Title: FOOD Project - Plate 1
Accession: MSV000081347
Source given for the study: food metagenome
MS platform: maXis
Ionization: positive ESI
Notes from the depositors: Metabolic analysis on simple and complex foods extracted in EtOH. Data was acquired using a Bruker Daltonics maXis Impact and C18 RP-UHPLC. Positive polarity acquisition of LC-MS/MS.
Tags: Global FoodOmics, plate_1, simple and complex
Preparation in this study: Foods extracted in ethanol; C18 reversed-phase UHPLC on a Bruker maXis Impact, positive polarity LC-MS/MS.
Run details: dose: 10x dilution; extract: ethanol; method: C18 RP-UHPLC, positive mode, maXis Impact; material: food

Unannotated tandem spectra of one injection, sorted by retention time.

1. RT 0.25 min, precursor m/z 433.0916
104.993 5; 119.008 1; 135.001 1; 147.003 6; 159.004 1; 165.016 2;
177.014 4; 189.014 1; 203.053 5; 207.026 2; 225.036 2; 267.046 63;
268.048 6; 269.047 1; 305.087 2; 365.106 100; 366.111 14; 367.113 3

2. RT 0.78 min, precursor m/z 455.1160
127.040 6; 149.021 4; 182.995 5; 219.018 5; 275.047 5; 276.147 4;
293.062 100; 294.064 10; 327.041 5; 328.080 4; 453.216 4; 455.116 93

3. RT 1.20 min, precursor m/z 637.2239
146.058 11; 147.062 4; 159.090 3; 188.071 100; 189.073 12; 205.098 34;
206.101 7

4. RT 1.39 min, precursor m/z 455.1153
280.905 2; 290.054 4; 293.063 100; 294.066 13; 455.116 100

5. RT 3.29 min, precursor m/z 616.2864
147.046 18; 163.037 21; 204.102 23; 232.097 17; 393.969 24; 416.217 15;
437.208 69; 438.207 16; 457.983 17; 475.994 15; 477.985 33; 532.245 29;
540.010 100; 558.021 31; 598.163 16; 598.279 30; 616.291 38

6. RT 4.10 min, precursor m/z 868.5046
866.490 7; 868.508 100

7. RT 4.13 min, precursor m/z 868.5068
868.507 100

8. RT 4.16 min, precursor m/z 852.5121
850.494 1; 852.512 100

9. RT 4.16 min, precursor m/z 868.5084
868.344 3; 868.505 100

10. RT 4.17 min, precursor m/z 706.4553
644.013 2; 645.010 1; 706.454 100

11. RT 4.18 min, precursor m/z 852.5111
808.001 1; 850.493 1; 852.511 100

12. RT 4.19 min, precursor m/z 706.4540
644.008 5; 706.453 100

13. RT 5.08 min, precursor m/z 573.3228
443.224 4; 573.324 100

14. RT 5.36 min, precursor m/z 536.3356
81.073 2; 86.098 3; 104.108 19; 105.111 2; 125.000 4; 184.041 3;
184.074 100; 185.079 7; 258.107 4; 349.170 3; 500.312 2; 518.323 26;
519.328 11; 534.324 3

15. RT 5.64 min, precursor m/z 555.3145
553.299 68; 555.313 100

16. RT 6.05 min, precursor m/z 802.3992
122.061 8; 140.071 13; 152.071 23; 170.081 9; 188.091 10; 220.036 6;
294.074 8; 337.274 94; 338.278 20; 350.146 7; 478.292 6; 538.294 15;
539.297 6; 556.305 100; 557.307 35; 558.309 6; 586.317 16; 587.317 5;
604.326 17; 622.335 4; 766.377 10; 802.399 7

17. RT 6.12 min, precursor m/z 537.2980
86.097 5; 104.107 41; 105.113 3; 146.981 16; 164.994 4; 176.993 3;
228.979 3; 335.194 4; 335.258 11; 471.184 4; 472.193 4; 481.230 100;
482.234 11; 500.318 3; 537.296 4

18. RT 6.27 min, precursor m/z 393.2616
80.949 3; 109.101 3; 231.092 3; 240.065 3; 247.083 7; 257.072 5;
258.079 8; 259.080 3; 275.081 4; 276.090 11; 277.091 2; 333.179 4;
335.158 2; 351.184 13; 353.167 3; 357.203 12; 369.195 34; 370.206 4;
379.313 4; 387.208 7; 393.261 100

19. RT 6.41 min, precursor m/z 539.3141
86.098 7; 104.108 51; 105.111 2; 146.982 17; 184.074 6; 212.052 2;
240.100 4; 337.205 6; 337.275 16; 338.278 3; 371.182 1; 439.221 2;
473.197 9; 474.200 2; 483.249 100; 484.252 14; 502.259 3; 502.330 10;
503.333 3; 509.779 3; 510.278 2; 539.315 7

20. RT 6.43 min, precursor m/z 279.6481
81.072 7; 86.099 11; 104.107 42; 112.991 13; 125.000 22; 131.002 17;
136.933 15; 139.034 9; 149.014 20; 154.942 18; 162.949 11; 163.016 6;
172.953 15; 180.959 20; 184.074 100; 190.964 20; 198.969 26; 210.968 7;
216.978 40; 228.978 17; 240.100 7; 258.039 6

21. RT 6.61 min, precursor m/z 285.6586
86.098 14; 104.108 51; 112.991 16; 125.000 16; 131.003 28; 136.931 15;
139.033 12; 149.012 21; 154.941 17; 162.950 8; 167.024 8; 172.953 18;
180.958 18; 184.074 100; 190.964 16; 192.959 5; 198.969 25; 210.968 19;
216.979 33; 228.980 16; 246.986 6; 258.040 8

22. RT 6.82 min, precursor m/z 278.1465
81.072 6; 95.086 12; 97.030 9; 98.977 10; 100.993 5; 107.086 5;
112.992 9; 131.002 63; 149.013 100; 156.037 23; 158.997 7; 167.023 50;
177.007 6; 185.034 5; 191.024 11; 195.015 4; 209.034 5; 217.038 6;
219.020 5; 221.032 5; 227.022 7; 233.031 6

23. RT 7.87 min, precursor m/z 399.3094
311.297 14; 379.314 6; 399.309 100

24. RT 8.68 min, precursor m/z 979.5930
335.257 3; 979.598 100

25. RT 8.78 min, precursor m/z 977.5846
697.347 3; 977.584 100

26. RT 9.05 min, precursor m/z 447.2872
184.892 2; 188.046 16; 189.052 4; 311.166 4; 447.287 100

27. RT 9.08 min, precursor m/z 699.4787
117.092 7; 447.297 8; 505.335 5; 679.469 5; 699.480 100

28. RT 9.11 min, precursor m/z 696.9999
117.092 30; 137.107 20; 175.134 24; 233.172 25; 389.250 39; 503.309 18;
505.332 27; 563.373 22; 675.601 19; 693.615 100; 694.612 71

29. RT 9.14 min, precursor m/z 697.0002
186.124 24; 203.055 30; 389.254 48; 447.289 39; 505.336 39; 563.385 48;
621.408 26; 693.621 100; 694.464 44; 694.614 87

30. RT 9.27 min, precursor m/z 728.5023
117.092 5; 186.124 7; 332.211 5; 371.240 4; 389.255 6; 447.293 6;
505.333 7; 563.379 8; 621.416 7; 728.500 100
